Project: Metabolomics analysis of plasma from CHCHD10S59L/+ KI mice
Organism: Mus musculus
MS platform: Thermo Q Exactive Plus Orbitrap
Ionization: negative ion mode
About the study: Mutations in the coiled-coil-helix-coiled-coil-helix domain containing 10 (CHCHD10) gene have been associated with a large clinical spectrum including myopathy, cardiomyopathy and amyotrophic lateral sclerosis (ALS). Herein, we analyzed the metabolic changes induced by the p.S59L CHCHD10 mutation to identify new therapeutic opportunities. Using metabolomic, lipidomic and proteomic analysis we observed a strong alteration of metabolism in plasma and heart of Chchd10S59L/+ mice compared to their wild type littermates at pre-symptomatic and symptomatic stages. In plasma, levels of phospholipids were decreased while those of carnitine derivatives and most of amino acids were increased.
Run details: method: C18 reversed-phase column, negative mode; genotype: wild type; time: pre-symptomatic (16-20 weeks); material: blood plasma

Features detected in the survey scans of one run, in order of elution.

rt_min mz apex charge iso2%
2.47 243.878 1.7e5 - -
2.48 247.839 5.7e5 - -
2.48 145.050 3.2e5 1 -
2.48 237.888 2.0e5 - -
2.49 118.926 3.2e5 - -
2.50 216.909 2.0e5 - -
2.50 130.086 5.4e5 - -
2.50 96.984 1.4e5 - -
2.50 79.956 1.1e5 - -
2.51 119.034 4.7e5 - -
2.52 292.141 6.4e5 1 -
2.52 118.926 3.1e5 - -
2.52 202.108 2.4e5 1 -
2.53 159.029 1.2e5 - -
2.54 96.934 1.4e5 - -
2.55 113.925 2.5e5 - -
2.55 227.067 1.5e5 - -
2.56 119.034 4.6e5 - -
2.56 226.918 2.5e5 - -
2.56 260.024 1.1e5 - -
2.56 204.892 2.7e5 - -
2.57 99.924 5.2e5 - -
2.57 118.926 3.4e5 - -
2.57 79.956 1.2e5 - -
2.57 267.808 1.1e5 - -
2.58 96.984 1.4e5 - -
2.58 118.932 1.1e5 - -
2.59 257.819 3.6e5 - -
2.60 96.949 3.0e5 - -
2.61 99.924 4.6e5 - -
2.61 96.985 1.1e5 - -
2.61 96.934 1.2e5 - -
2.62 118.926 2.9e5 - -
2.62 309.870 1.6e5 - -
2.63 79.956 1.1e5 - -
2.64 118.926 2.8e5 - -
2.65 99.924 4.9e5 - -
2.67 99.924 5.1e5 - -
2.67 97.963 1.1e5 - -
2.68 118.926 2.9e5 - -
2.72 173.045 2.8e5 - -
2.72 115.039 2.2e5 - -
2.72 99.924 4.8e5 - -
2.72 118.926 3.1e5 - -
2.72 96.934 1.2e5 - -
2.74 99.924 4.1e5 - -
2.75 118.926 2.9e5 - -
2.78 87.007 5.0e5 - -
2.78 96.949 2.2e5 - -
2.80 129.018 2.7e5 - -
2.80 147.065 2.1e5 - -
2.80 173.008 3.6e5 - -
2.82 118.926 3.1e5 - -
2.87 99.925 4.9e5 - -
2.87 118.926 2.7e5 - -
2.95 99.925 4.6e5 - -
2.95 239.903 4.2e5 - -
2.95 118.926 3.0e5 - -
2.97 101.023 3.1e5 - -
2.97 99.925 4.7e5 - -
2.99 101.023 3.3e5 - -
2.99 164.947 1.2e5 - -
3.00 236.930 1.9e5 - -
3.01 205.071 1.6e5 - -
3.01 117.918 1.3e5 - -
3.03 111.019 1.9e5 - -
3.04 113.925 1.9e5 - -
3.09 145.050 2.3e5 - -
3.09 113.925 1.9e5 - -
3.19 113.925 1.9e5 - -
3.24 90.932 2.2e5 - -
3.32 90.932 2.0e5 - -
3.33 113.023 2.0e5 - -
3.34 99.925 5.1e5 - -
3.36 98.955 3.4e5 - -
3.36 308.995 2.9e5 - -
3.36 117.018 1.7e5 - -
3.37 232.059 1.3e5 - -
3.38 118.926 2.9e5 - -
3.38 113.925 2.2e5 - -
3.41 90.932 1.9e5 - -
3.42 147.065 2.4e5 1 -
3.44 99.925 4.4e5 - -
3.46 98.955 2.6e5 - -
3.49 113.023 2.2e5 - -
3.54 99.925 4.6e5 - -
3.63 117.918 1.1e5 - -
3.63 199.899 1.2e5 - -
3.65 90.932 2.1e5 - -
3.66 117.018 1.7e5 - -
3.73 414.097 2.2e5 1 32
3.74 387.115 1.8e5 - -
3.78 245.114 1.7e5 1 -
3.80 170.941 1.7e5 - -
3.81 113.925 1.7e5 - -
3.84 90.932 2.1e5 - -
3.85 113.023 3.1e5 1 -
3.85 443.114 1.4e5 - -
3.86 113.925 1.7e5 - -
3.92 146.938 2.3e5 - -
